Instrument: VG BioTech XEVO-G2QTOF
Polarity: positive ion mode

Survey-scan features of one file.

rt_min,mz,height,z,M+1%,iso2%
1.80,123.071,5.6e2,-,-,-
1.80,170.045,1.3e3,-,-,-
1.81,241.155,1.6e3,-,-,-
1.81,420.223,1.3e3,1,20,-
1.82,166.072,9.7e2,-,-,-
1.82,93.070,5.1e2,-,-,-
1.83,139.095,1.6e3,-,-,-
1.83,416.191,7.9e2,-,-,-
1.84,415.207,8.3e2,-,-,-
1.84,416.198,6.9e2,-,-,-
1.85,352.140,6.2e2,-,-,-
1.85,136.063,5.4e2,-,-,-
1.85,170.047,5.1e2,-,-,-
1.86,146.060,5.9e2,-,-,-
1.86,206.103,5.6e2,-,-,-
1.87,237.087,1.1e3,-,-,-
1.87,86.097,1.3e3,-,-,-
1.88,415.209,5.8e2,-,-,-
1.89,186.076,6.2e2,-,-,-
1.89,128.950,5.5e2,-,-,-
1.92,200.165,1.5e3,-,-,-
1.92,186.076,9.4e2,-,-,-
1.92,152.057,6.8e2,-,-,-
1.92,171.065,5.6e2,-,-,-
1.93,186.957,6.2e2,-,-,-
1.94,256.154,1.0e3,-,-,-
1.96,325.140,6.6e2,-,-,-
1.96,186.954,5.7e2,-,-,-
1.97,355.105,7.3e2,-,-,-
1.99,184.060,6.4e2,-,-,-
1.99,222.097,9.0e2,-,-,-
1.99,197.081,8.8e2,-,-,-
1.99,183.065,5.3e2,-,-,-
2.00,544.239,6.2e2,-,-,-
2.00,355.102,1.3e3,-,-,-
2.00,204.085,1.6e3,1,17,-
2.01,176.089,8.0e2,-,-,-
2.02,163.087,7.4e2,-,-,-
2.02,204.066,6.0e2,-,-,-
2.02,464.248,5.5e2,-,-,-
2.03,355.100,8.5e2,-,-,-
2.04,230.102,1.1e3,1,15,-
2.04,318.040,5.4e2,-,-,-
2.04,209.092,8.6e2,-,-,-
2.05,229.108,6.5e2,-,-,-
2.05,204.080,5.7e2,-,-,-
2.05,371.145,1.0e3,-,-,-
2.05,233.982,6.2e2,-,-,-
2.05,480.244,8.7e2,1,33,-
2.05,145.049,6.5e2,-,-,-
2.05,353.137,5.2e2,-,-,-
2.05,193.072,6.8e2,-,-,-
2.06,119.049,7.3e2,-,-,-
2.06,384.150,9.9e2,-,-,-
2.06,342.135,6.2e2,-,-,-
2.07,319.047,7.5e2,-,-,-
2.07,258.095,5.2e2,-,-,-
2.08,210.077,6.1e2,-,-,-
2.08,303.089,6.6e2,-,-,-
2.08,303.084,6.7e2,-,-,-
2.09,233.985,5.7e2,-,-,-
2.09,181.050,1.5e3,-,-,-
2.11,180.089,1.6e3,-,-,-
2.12,271.075,1.4e3,1,15,-
2.12,153.054,6.1e2,-,-,-
2.12,190.051,7.6e2,1,21,-
2.13,138.091,5.5e2,-,-,-
2.14,345.144,7.5e2,-,-,-
2.14,88.112,5.8e2,-,-,-
2.15,190.108,8.4e2,-,-,-
2.15,164.042,5.4e2,-,-,-
2.16,144.102,5.4e2,-,-,-
2.16,127.070,1.2e3,-,-,-
2.16,532.207,7.7e2,-,-,-
2.16,370.238,5.8e2,-,-,-
2.16,370.244,5.8e2,-,-,-
2.16,121.064,5.2e2,-,-,-
2.18,186.957,7.1e2,-,-,-
2.18,139.039,1.1e3,-,-,-
2.19,328.198,5.8e2,-,-,-
2.19,458.160,6.3e2,-,-,-
2.19,141.959,5.9e2,-,-,-
2.20,193.071,8.5e2,-,-,-
2.21,311.115,5.8e2,-,-,-
2.21,247.132,7.2e2,-,-,-
2.21,186.955,6.0e2,-,-,-
2.22,247.129,9.0e2,-,-,-
2.23,190.144,6.8e2,-,-,-
2.23,371.147,6.7e2,1,24,-
2.23,382.034,1.1e3,-,-,-
2.23,206.048,9.5e2,-,-,-
2.23,145.050,6.6e2,-,-,-
2.23,137.061,5.1e2,-,-,-
2.24,191.070,8.3e2,-,-,-
2.24,153.051,5.2e2,-,-,-
2.24,135.044,1.5e3,1,10,-
2.24,297.112,7.7e2,-,-,-
2.24,252.146,5.5e2,-,-,-
2.24,746.181,5.6e2,-,-,-
2.25,746.175,7.3e2,1,56,18
2.25,293.105,5.1e2,-,-,-
2.25,311.113,1.7e3,-,-,-
2.25,163.076,6.7e2,-,-,-
2.26,209.090,5.5e2,-,-,-
2.26,193.071,5.1e2,-,-,-
2.26,145.049,7.0e2,-,-,-
2.26,512.212,1.7e3,1,22,-
2.27,127.039,1.3e3,-,-,-
2.27,289.093,8.3e2,1,16,-
2.27,149.060,1.3e3,-,-,-
2.27,121.065,7.9e2,-,-,-
2.27,542.222,5.9e2,-,-,-
2.27,153.054,5.8e2,-,-,-
2.28,138.091,6.1e2,-,-,-
2.28,542.235,8.5e2,-,-,-
2.28,311.117,6.0e2,-,-,-
2.28,474.107,5.9e2,-,-,-
2.28,151.074,6.2e2,-,-,-
2.29,135.068,1.4e3,-,-,-
2.29,182.117,6.2e2,-,-,-
2.29,361.140,1.3e3,-,-,-
2.29,542.216,7.7e2,-,-,-
2.30,412.048,5.5e2,-,-,-
2.30,158.071,9.7e2,-,-,-
2.30,304.139,7.1e2,1,20,-
2.31,304.143,5.7e2,1,25,-
2.31,376.134,7.2e2,-,-,-
2.31,183.065,9.2e2,-,-,-
2.31,181.084,9.0e2,-,-,-
2.31,412.040,5.4e2,-,-,-
2.32,188.039,7.5e2,-,-,-
2.32,188.035,9.4e2,-,-,-
2.33,376.137,7.2e2,-,-,-
2.33,412.046,5.7e2,-,-,-
2.33,186.956,5.5e2,-,-,-
2.33,394.171,6.2e2,-,-,-
2.34,422.204,9.7e2,-,-,-
2.34,210.113,8.4e2,-,-,-
2.34,250.192,1.3e3,-,-,-
2.35,356.154,1.6e3,-,-,-
2.35,227.103,1.1e3,-,-,-
2.35,164.070,1.3e3,-,-,-
2.35,337.140,1.3e3,-,-,-
2.37,356.149,1.1e3,-,-,-
2.37,221.094,5.2e2,-,-,-
2.37,186.957,6.1e2,-,-,-
2.38,402.213,1.1e3,-,-,-
2.38,158.118,1.1e3,1,12,-
2.38,320.167,7.7e2,-,-,-
2.39,384.114,7.9e2,-,-,-
2.39,320.172,7.2e2,-,-,-
2.40,113.059,5.5e2,-,-,-
2.40,169.049,1.2e3,-,-,-
2.40,130.966,8.8e2,-,-,-
2.40,402.202,6.0e2,-,-,-
2.40,306.153,5.2e2,-,-,-
2.40,532.206,1.2e3,-,-,-
2.41,261.180,1.0e3,-,-,-
2.41,369.997,9.4e2,-,-,-
2.41,155.033,1.7e3,1,11,-
2.41,137.023,1.2e3,1,14,-
2.42,138.055,7.2e2,-,-,-
2.43,252.143,1.2e3,-,-,-
2.43,183.083,7.7e2,1,12,-
2.43,692.160,5.5e2,-,-,-
2.43,177.055,6.7e2,-,-,-
2.44,163.040,6.6e2,-,-,-
2.44,393.113,6.5e2,-,-,-
2.44,674.155,5.8e2,1,31,-
2.44,674.144,6.4e2,-,-,-
2.44,393.106,5.8e2,-,-,-
2.45,338.139,7.4e2,-,-,-
2.45,517.127,6.8e2,-,-,-
2.45,517.151,5.8e2,-,-,-
2.46,661.168,8.0e2,-,-,-
2.46,661.176,8.6e2,-,-,-
2.46,674.150,7.4e2,-,-,-
2.47,356.160,5.9e2,-,-,-
2.47,659.157,5.9e2,-,-,-
2.47,482.210,1.1e3,-,-,-
2.47,692.158,7.2e2,-,-,-
2.47,515.119,6.7e2,-,-,-
2.47,676.236,6.5e2,-,-,-
2.48,355.100,8.3e2,-,-,-
2.48,691.187,6.1e2,-,-,-
2.48,658.155,1.5e3,-,-,-
2.48,355.103,1.1e3,-,-,-
2.49,163.038,1.1e3,-,-,-
2.49,709.194,6.1e2,-,-,-
2.49,128.950,5.1e2,-,-,-
2.50,709.205,6.2e2,-,-,-
2.50,676.243,1.1e3,-,-,-
2.50,691.193,7.0e2,1,39,16
2.50,182.985,5.3e2,-,-,-
2.51,158.117,7.0e2,-,-,-
2.51,692.166,6.9e2,-,-,-
2.51,676.253,9.4e2,-,-,-
2.51,515.119,7.0e2,1,31,-
2.52,691.173,5.3e2,-,-,-
2.53,240.160,1.0e3,1,14,-
2.53,660.154,6.9e2,-,-,-
2.54,691.194,6.9e2,-,-,-
2.55,402.209,5.3e2,1,29,-
2.55,235.143,6.7e2,-,-,-
2.56,707.182,5.9e2,-,-,-
2.56,335.111,8.1e2,-,-,-
2.56,281.100,8.1e2,-,-,-
2.57,418.245,7.8e2,-,-,-
2.57,235.145,8.7e2,1,23,-
2.57,135.102,5.2e2,-,-,-
2.58,342.212,1.1e3,-,-,-
2.58,281.102,5.7e2,-,-,-
2.58,186.954,6.8e2,-,-,-
2.59,709.190,1.3e3,1,28,-
2.60,660.158,5.6e2,-,-,-
2.63,691.184,1.1e3,-,-,-
2.64,710.201,1.1e3,-,-,-
2.64,516.120,5.6e2,-,-,-
2.64,692.178,5.3e2,-,-,-
2.64,474.106,6.2e2,-,-,-
2.64,516.129,5.6e2,-,-,-
2.64,224.129,1.2e3,-,-,-
2.64,182.116,6.1e2,-,-,-
2.65,707.180,9.2e2,-,-,-
2.65,660.239,7.8e2,-,-,-
2.65,705.155,6.4e2,1,28,-
2.65,449.040,5.8e2,-,-,-
2.65,515.113,1.5e3,-,-,-
2.65,499.123,5.9e2,-,-,-
2.65,137.059,5.8e2,-,-,-
2.65,515.119,1.7e3,-,-,-
2.65,517.134,1.2e3,-,-,-
2.65,660.252,1.0e3,-,-,-
2.66,151.075,5.3e2,-,-,-
2.66,408.012,6.5e2,-,-,-
2.67,325.089,6.2e2,-,-,-
2.67,165.058,5.8e2,-,-,-
2.67,691.171,5.7e2,-,-,-
2.67,390.171,1.2e3,-,-,-
2.67,354.090,7.8e2,-,-,-
2.67,176.106,8.1e2,-,-,-
2.67,763.110,6.3e2,-,-,-
2.68,133.028,1.1e3,-,-,-
2.68,488.239,6.2e2,-,-,-
2.68,239.094,1.4e3,-,-,-
2.68,125.059,6.1e2,-,-,-
2.68,337.090,5.2e2,-,-,-
2.68,325.092,1.3e3,1,18,-
2.68,353.086,1.6e3,-,-,-
2.68,1117.206,9.9e2,-,-,-
2.69,709.183,6.5e2,-,-,-
2.69,288.013,6.3e2,-,-,-
2.69,165.040,6.0e2,-,-,-
2.69,660.256,7.8e2,-,-,-
2.69,393.057,1.6e3,-,-,-
2.69,762.107,9.8e2,-,-,-
2.69,335.076,5.4e2,-,-,-
2.70,145.028,9.6e2,1,11,-
2.70,288.016,7.9e2,-,-,-
2.70,601.088,5.1e2,-,-,-
2.70,335.071,5.7e2,-,-,-
2.71,141.958,6.2e2,-,-,-
2.71,239.094,8.4e2,-,-,-
2.71,287.116,1.8e3,1,20,36
2.71,346.127,5.7e2,-,-,-
2.72,354.093,7.2e2,-,-,-
2.72,1116.188,6.1e2,-,-,-
2.72,346.132,8.3e2,-,-,-
2.72,354.097,7.2e2,-,-,-
2.72,692.181,7.8e2,-,-,-
2.72,165.047,7.1e2,-,-,-
2.73,449.199,6.4e2,-,-,-
2.73,515.122,7.3e2,-,-,-
2.74,132.044,1.1e3,-,-,-
2.74,707.191,8.6e2,-,-,-
2.75,130.966,6.0e2,-,-,-
2.75,166.086,8.2e2,1,19,-
2.75,692.195,8.1e2,-,-,-
2.76,526.168,6.9e2,-,-,-
2.76,265.158,8.8e2,-,-,-
2.76,196.096,5.3e2,-,-,-
2.76,127.039,5.9e2,-,-,-
2.76,273.061,5.7e2,-,-,-
2.76,998.228,5.1e2,-,-,-
2.77,517.134,1.7e3,-,-,-
2.77,127.038,6.5e2,-,-,-
2.77,659.157,5.4e2,-,-,-
2.77,692.178,9.5e2,1,30,-
2.77,331.117,5.2e2,1,33,-
2.77,707.178,1.1e3,-,-,-
2.77,145.049,8.7e2,-,-,-
2.78,110.019,5.6e2,-,-,-
2.78,692.164,5.8e2,-,-,-
2.78,658.155,1.5e3,-,-,-
2.78,661.173,1.1e3,-,-,-
2.78,273.060,5.2e2,-,-,-
2.79,121.065,6.1e2,-,-,-
2.80,196.060,7.5e2,-,-,-
2.80,355.104,8.8e2,-,-,-
2.80,521.280,8.6e2,-,-,-
2.80,659.157,5.5e2,-,-,-
2.81,674.148,5.7e2,-,-,-
2.81,413.141,1.1e3,1,28,-
2.81,281.098,8.9e2,-,-,-
2.82,692.161,6.5e2,-,-,-
2.82,674.140,5.6e2,-,-,-
2.83,512.252,5.6e2,-,-,-
2.83,281.096,5.2e2,-,-,-
2.83,860.291,7.0e2,1,49,-
2.83,212.093,5.6e2,-,-,-
2.83,212.091,6.0e2,-,-,-
2.84,355.101,8.6e2,-,-,-
2.84,515.119,1.6e3,1,31,-
2.84,179.033,1.5e3,1,12,-
2.84,707.184,1.7e3,-,-,-
2.84,447.113,1.4e3,1,17,-
2.84,658.154,1.1e3,-,-,-
2.84,341.088,8.4e2,-,-,-
2.85,708.183,7.5e2,-,-,-
2.85,514.192,1.5e3,-,-,-
2.85,689.173,5.6e2,-,-,-
2.86,390.167,9.4e2,2,57,-
2.86,295.061,8.7e2,-,-,-
2.86,355.106,7.1e2,-,-,-
2.86,707.167,1.3e3,-,-,-
2.86,487.124,5.8e2,-,-,-
2.87,705.168,1.0e3,1,34,-
2.87,711.200,6.1e2,-,-,-
2.87,693.193,6.9e2,-,-,-
2.87,658.150,7.2e2,-,-,-
2.88,177.054,1.1e3,-,-,-
2.88,776.228,5.5e2,-,-,-
2.88,707.181,1.4e3,-,-,-
2.88,514.184,7.0e2,-,-,-
2.88,692.200,8.8e2,-,-,-
2.88,242.138,7.5e2,-,-,-
2.88,628.164,6.8e2,-,-,-
2.89,181.085,1.1e3,-,-,-
2.89,660.163,7.9e2,1,30,-
2.90,515.115,1.4e3,-,-,-
2.90,692.183,1.3e3,-,-,-
2.90,693.196,6.9e2,-,-,-
2.90,705.157,5.5e2,-,-,-
2.91,517.136,6.3e2,-,-,-
2.92,517.124,6.5e2,-,-,-
2.92,692.197,5.7e2,-,-,-
2.92,776.222,1.3e3,-,-,-
2.92,710.208,8.1e2,-,-,-
2.92,707.188,7.5e2,-,-,-
2.92,628.160,1.4e3,1,31,-
2.93,466.132,1.7e3,-,-,-
2.93,707.167,6.2e2,-,-,-
2.93,515.182,6.2e2,-,-,-
2.94,183.064,9.0e2,1,12,-
2.94,628.150,8.8e2,-,-,-
2.94,466.101,7.7e2,-,-,-
2.94,515.194,7.6e2,-,-,-
2.94,301.034,6.3e2,-,-,-
2.94,467.129,5.8e2,-,-,-
2.94,611.161,1.5e3,1,33,-
2.95,517.137,5.1e2,-,-,-
2.95,628.161,1.1e3,-,-,-
2.95,709.187,1.3e3,-,-,-
2.95,692.206,5.6e2,1,33,-
2.96,709.213,7.3e2,-,-,-
2.96,628.156,7.0e2,-,-,-
2.96,205.120,6.6e2,-,-,-
2.96,611.149,6.0e2,-,-,-
2.96,611.162,6.4e2,1,49,-
2.96,692.183,6.3e2,-,-,-
2.96,151.075,1.1e3,1,13,-
2.96,205.123,5.3e2,-,-,-
2.96,710.201,5.1e2,-,-,-
2.97,515.122,7.1e2,-,-,-
2.97,707.187,6.5e2,-,-,-
2.97,447.106,5.2e2,-,-,-
2.98,707.181,6.1e2,-,-,-
2.98,209.152,5.5e2,-,-,-
2.99,139.038,6.2e2,-,-,-
2.99,387.200,6.0e2,-,-,-
2.99,660.167,5.1e2,-,-,-
3.00,158.961,1.7e3,-,-,-
3.00,515.118,5.8e2,-,-,-
3.01,660.173,6.9e2,-,-,-
3.01,265.153,6.6e2,1,18,-
3.02,130.158,7.5e2,-,-,-
3.02,774.217,6.9e2,-,-,-
3.02,339.110,1.1e3,-,-,-
3.02,197.082,8.7e2,1,18,-
3.03,197.080,9.4e2,1,17,-
3.03,387.203,5.4e2,-,-,-
3.03,287.054,5.6e2,-,-,-
3.03,596.172,7.4e2,-,-,-
3.04,318.157,6.9e2,-,-,-
3.04,153.125,5.1e2,-,-,-
3.05,148.047,9.5e2,-,-,-
3.05,596.179,5.6e2,-,-,-
3.05,165.053,1.3e3,-,-,-
3.05,301.035,5.1e2,-,-,-
3.06,357.112,8.0e2,-,-,-
